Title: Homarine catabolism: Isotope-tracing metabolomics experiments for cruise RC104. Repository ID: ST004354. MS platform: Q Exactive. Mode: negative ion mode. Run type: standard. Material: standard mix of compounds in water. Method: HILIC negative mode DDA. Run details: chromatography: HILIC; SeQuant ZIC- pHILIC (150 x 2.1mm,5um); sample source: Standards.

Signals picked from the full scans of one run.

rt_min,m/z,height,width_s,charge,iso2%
22.96,268.9645,2.2e4,42,-,-
22.96,190.0807,1.1e4,8,-,-
22.99,193.9636,1.5e4,12,-,-
23.00,211.2801,3.7e4,29,-,-
23.00,151.0138,1.8e4,11,-,-
23.05,102.0265,2.0e4,23,-,-
23.05,290.9467,1.2e4,10,-,-
23.06,242.1044,2.0e4,10,-,-
23.06,216.0523,1.9e4,20,-,-
23.06,109.0225,1.7e4,9,-,-
23.06,136.0393,1.1e4,13,-,-
23.09,190.9741,6.4e4,32,-,-
23.09,94.0396,4.0e4,15,-,-
23.09,154.9801,3.7e4,67,-,-
23.09,232.9556,2.0e4,56,-,-
23.09,160.0700,1.8e4,5,-,-
23.09,234.0992,1.8e4,18,-,-
23.09,124.0585,1.4e4,12,-,-
23.09,105.9347,1.2e4,19,-,-
23.09,163.0252,1.1e4,11,-,-
23.11,192.9627,5.3e4,432,-,-
23.11,92.9661,1.5e4,19,-,-
23.11,212.1235,1.3e4,5,-,-
23.13,192.9717,3.2e4,61,-,-
23.13,103.0139,1.5e4,11,-,-
23.13,248.0786,1.3e4,9,-,-
23.15,212.0174,3.1e4,89,-,-
23.15,99.9245,2.6e4,48,-,-
23.15,61.0364,1.9e4,23,-,-
23.15,141.9653,1.5e4,20,-,-
23.17,314.8809,2.4e4,43,-,-
23.17,102.9875,1.3e4,19,-,-
23.19,98.0428,1.6e4,14,-,-
23.19,217.0839,1.3e4,10,-,-
23.22,150.9584,3.7e4,62,-,-
23.22,263.9123,1.8e4,12,-,-
23.22,131.9968,1.2e4,19,-,-
23.23,173.9768,2.1e4,18,-,-
23.23,179.0454,1.9e4,25,-,-
23.23,212.1328,1.8e4,8,-,-
